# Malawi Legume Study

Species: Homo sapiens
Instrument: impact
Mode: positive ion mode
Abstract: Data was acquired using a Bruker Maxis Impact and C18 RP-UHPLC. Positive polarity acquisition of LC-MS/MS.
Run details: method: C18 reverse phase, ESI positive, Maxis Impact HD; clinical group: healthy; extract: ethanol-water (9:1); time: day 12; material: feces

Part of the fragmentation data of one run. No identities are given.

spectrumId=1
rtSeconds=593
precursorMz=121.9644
#peak_mz,Int.
82.0639,1
121.9659,100
$$$$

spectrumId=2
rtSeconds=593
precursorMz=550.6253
#peak_mz,Int.
158.9705,7
172.9848,9
226.9444,7
233.0259,8
251.1055,6
298.3496,23
337.1080,9
367.1373,6
547.3593,13
550.6292,100
$$$$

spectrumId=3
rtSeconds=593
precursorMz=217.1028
#peak_mz,Int.
80.9477,21
82.9437,4
90.9773,15
134.0686,4
135.0630,5
160.0889,6
177.1160,4
181.8493,4
183.0938,4
217.1034,100
$$$$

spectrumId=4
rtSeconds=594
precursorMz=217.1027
#peak_mz,Int.
80.9477,11
82.9362,2
90.9779,3
134.0724,2
162.0469,2
165.0906,2
173.9879,3
174.9933,2
176.1151,4
217.1052,100
$$$$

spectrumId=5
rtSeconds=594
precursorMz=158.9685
#peak_mz,Int.
90.9755,100
108.9883,6
121.9681,5
$$$$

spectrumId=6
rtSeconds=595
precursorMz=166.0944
#peak_mz,Int.
84.0450,3
124.0870,61
125.0785,12
148.0856,4
166.0968,100
$$$$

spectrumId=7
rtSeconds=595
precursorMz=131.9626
#peak_mz,Int.
86.0980,11
121.9657,100
130.1625,6
$$$$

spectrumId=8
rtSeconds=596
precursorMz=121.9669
#peak_mz,Int.
83.0597,2
103.9522,2
121.9657,100
$$$$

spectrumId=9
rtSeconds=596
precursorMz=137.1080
#peak_mz,Int.
95.0498,5
97.0777,6
111.0584,4
121.0877,8
137.1054,100
$$$$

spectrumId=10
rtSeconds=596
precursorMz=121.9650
#peak_mz,Int.
80.9372,1
82.0620,2
95.0601,1
96.0788,1
121.9654,100
$$$$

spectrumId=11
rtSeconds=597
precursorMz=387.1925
#peak_mz,Int.
98.9210,7
137.1326,8
179.1461,9
190.0201,7
283.1458,8
341.1933,16
385.1771,18
385.2285,16
385.2604,72
387.1982,100
$$$$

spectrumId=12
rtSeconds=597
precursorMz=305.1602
#peak_mz,Int.
113.0480,6
169.0483,6
170.0287,23
190.0180,20
191.0128,8
210.9399,6
212.2419,6
257.1835,7
303.1519,6
305.1563,100
$$$$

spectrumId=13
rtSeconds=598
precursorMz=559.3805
#peak_mz,Int.
90.9760,11
203.1291,10
226.9563,14
245.1075,10
257.8221,11
457.2749,13
493.2742,11
556.3738,10
557.3804,15
559.3767,100
$$$$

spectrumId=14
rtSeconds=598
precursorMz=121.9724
#peak_mz,Int.
82.0611,67
82.9376,44
83.0638,69
95.0623,72
98.9516,100
103.9534,47
107.0557,69
$$$$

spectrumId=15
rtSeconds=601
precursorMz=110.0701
#peak_mz,Int.
94.0670,6
110.0716,100
$$$$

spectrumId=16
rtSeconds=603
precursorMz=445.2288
#peak_mz,Int.
315.1063,5
333.1060,6
389.1678,6
390.1743,3
398.8631,3
399.2456,4
443.2520,3
443.2939,13
443.3378,22
445.2344,100
$$$$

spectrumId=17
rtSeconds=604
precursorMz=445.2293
#peak_mz,Int.
87.9775,23
101.0681,25
179.0634,18
195.9672,15
315.0924,47
343.1652,16
389.1695,29
391.1899,16
399.2387,28
443.3373,100
$$$$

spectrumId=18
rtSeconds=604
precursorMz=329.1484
#peak_mz,Int.
90.9759,59
92.9850,22
137.0572,22
149.0591,100
153.0140,22
158.9643,55
165.1120,23
248.1247,25
253.1369,23
283.1506,29
$$$$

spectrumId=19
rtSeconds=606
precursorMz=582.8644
#peak_mz,Int.
87.0451,32
152.9642,33
235.1452,23
263.9578,47
271.0470,36
283.2599,34
331.9467,46
399.9381,47
581.3367,29
582.8668,100
$$$$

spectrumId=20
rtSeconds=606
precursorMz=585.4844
#peak_mz,Int.
263.9590,23
337.0993,17
494.8945,23
519.2593,16
582.3670,56
582.8619,40
583.3611,15
583.4326,15
583.5341,14
585.4807,100
$$$$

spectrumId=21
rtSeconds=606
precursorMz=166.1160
#peak_mz,Int.
84.0449,5
124.0858,100
125.0820,23
148.0892,5
149.0798,6
150.0643,8
$$$$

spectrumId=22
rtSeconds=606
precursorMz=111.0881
#peak_mz,Int.
83.0636,5
84.0628,3
111.0914,100
$$$$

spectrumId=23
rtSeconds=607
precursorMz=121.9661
#peak_mz,Int.
98.9462,1
103.9410,1
121.9663,100
$$$$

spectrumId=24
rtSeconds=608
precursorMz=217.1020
#peak_mz,Int.
80.9487,11
82.9433,3
105.0040,3
121.0886,3
134.0704,3
160.1314,3
162.1162,3
175.0959,4
215.1250,3
217.1043,100
$$$$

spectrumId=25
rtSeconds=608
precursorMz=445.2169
#peak_mz,Int.
152.9651,13
259.0292,15
311.1421,13
315.0899,11
331.9430,28
341.1902,13
375.1143,11
389.1706,17
399.2455,15
443.3328,100
$$$$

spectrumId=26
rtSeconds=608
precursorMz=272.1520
#peak_mz,Int.
135.0025,13
173.0841,7
205.0642,8
230.1404,54
231.1188,14
231.1398,11
232.1248,7
244.0927,9
270.2809,34
272.1523,100
$$$$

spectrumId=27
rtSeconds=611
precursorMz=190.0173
#peak_mz,Int.
87.9588,23
87.9772,73
104.0084,100
107.0601,65
108.0784,24
125.0640,26
147.0131,25
165.9860,47
173.1059,53
174.1040,26
$$$$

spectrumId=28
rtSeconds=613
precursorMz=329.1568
#peak_mz,Int.
90.9760,30
102.0749,7
149.0571,26
191.0159,7
197.0830,7
255.0859,9
255.1188,10
283.1485,17
291.1309,7
329.1545,100
$$$$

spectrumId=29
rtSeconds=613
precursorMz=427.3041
#peak_mz,Int.
90.9770,10
133.0845,6
136.0993,6
137.0956,7
226.9496,15
237.0981,6
425.2149,15
425.2783,8
425.3581,10
427.3057,100
$$$$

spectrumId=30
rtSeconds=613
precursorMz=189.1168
#peak_mz,Int.
87.9742,15
104.0090,32
104.0363,9
105.0033,9
147.0135,11
148.0090,16
160.0728,9
162.1085,11
167.0761,9
189.1129,100
$$$$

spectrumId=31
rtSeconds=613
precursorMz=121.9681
#peak_mz,Int.
82.0659,1
82.9352,1
83.0600,3
105.0690,1
121.9661,100
$$$$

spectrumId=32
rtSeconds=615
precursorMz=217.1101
#peak_mz,Int.
80.9500,55
82.9434,20
90.9764,100
119.0738,13
148.9820,13
160.0840,12
174.1070,19
178.0999,14
185.9956,13
187.0804,17
$$$$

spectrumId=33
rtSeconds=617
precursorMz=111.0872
#peak_mz,Int.
83.0617,46
100.9455,51
107.0103,100
$$$$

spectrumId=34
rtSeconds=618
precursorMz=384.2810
#peak_mz,Int.
101.0692,49
124.0444,31
137.0543,28
163.0007,28
183.0437,38
191.0112,29
315.1843,45
381.1252,29
382.1647,26
384.2818,100
$$$$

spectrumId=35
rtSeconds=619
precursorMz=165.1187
#peak_mz,Int.
83.0622,13
84.0435,6
107.0612,4
124.0506,4
124.0861,100
125.0776,14
148.0856,13
$$$$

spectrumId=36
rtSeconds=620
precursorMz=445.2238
#peak_mz,Int.
90.9767,11
158.9613,17
179.0683,19
226.9465,11
235.0335,12
331.9454,13
341.1933,15
399.2335,12
443.2188,24
443.3342,100
$$$$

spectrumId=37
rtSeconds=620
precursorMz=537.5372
#peak_mz,Int.
191.0220,7
195.9688,6
281.2931,24
282.2260,6
282.2796,100
283.2760,13
299.3085,23
300.3099,11
535.3287,18
537.5401,56
$$$$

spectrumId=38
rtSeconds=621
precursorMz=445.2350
#peak_mz,Int.
179.0662,6
187.0346,6
226.9509,8
315.0915,11
333.1006,6
343.1996,6
389.1753,18
443.2264,12
443.3323,51
445.2340,100
$$$$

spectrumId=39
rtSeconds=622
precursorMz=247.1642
#peak_mz,Int.
83.0588,7
96.0519,7
123.8769,5
124.0858,100
125.0862,6
148.0857,20
165.1212,5
206.1486,5
207.1223,7
247.1609,25
$$$$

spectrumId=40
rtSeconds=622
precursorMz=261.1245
#peak_mz,Int.
90.9742,55
124.0921,55
126.0217,94
126.0693,85
134.9908,57
148.0124,55
188.0820,68
190.0965,100
215.0708,64
215.9935,60
$$$$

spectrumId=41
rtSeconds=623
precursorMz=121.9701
#peak_mz,Int.
79.0555,65
80.9395,51
82.0405,49
95.0593,70
100.9492,51
107.0619,100
108.0683,77
$$$$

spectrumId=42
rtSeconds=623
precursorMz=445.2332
#peak_mz,Int.
179.0665,7
259.0323,9
277.0433,5
315.0915,5
333.1006,5
389.1675,5
443.2264,6
443.2939,12
443.3357,28
445.2353,100
$$$$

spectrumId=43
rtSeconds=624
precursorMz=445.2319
#peak_mz,Int.
179.0672,4
208.0960,4
315.0970,7
343.1601,6
371.1544,7
390.1759,7
399.2322,6
443.2450,7
443.3357,41
445.2385,100
$$$$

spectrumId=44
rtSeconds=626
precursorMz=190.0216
#peak_mz,Int.
87.9771,100
88.9813,18
97.0678,28
104.0075,76
105.0047,19
125.0666,30
125.1015,18
149.1072,20
152.0442,20
175.9805,19
$$$$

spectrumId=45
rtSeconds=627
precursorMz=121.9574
#peak_mz,Int.
82.9397,43
83.0592,36
84.0810,43
95.0622,58
98.9508,45
103.9556,100
$$$$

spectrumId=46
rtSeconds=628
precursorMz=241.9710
#peak_mz,Int.
87.9767,38
90.9770,68
107.9675,100
177.0120,46
184.0930,45
184.8867,46
195.9653,49
198.1818,42
226.1785,63
240.2679,58
$$$$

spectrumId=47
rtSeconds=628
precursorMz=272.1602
#peak_mz,Int.
125.0353,13
135.0026,55
148.0863,22
229.1512,21
230.1367,100
231.1140,18
231.1463,23
232.1116,16
233.0776,16
270.2776,24
$$$$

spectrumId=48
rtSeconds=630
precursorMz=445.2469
#peak_mz,Int.
179.0682,23
226.9449,24
343.1606,18
389.1713,21
399.1836,15
399.2381,20
399.9338,20
443.2332,20
443.2596,23
443.3387,100
$$$$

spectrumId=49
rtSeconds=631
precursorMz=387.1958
#peak_mz,Int.
80.9479,8
101.0620,6
168.0444,8
190.0329,7
255.1178,7
341.1889,15
385.1767,8
385.2167,7
385.2587,22
387.2006,100
$$$$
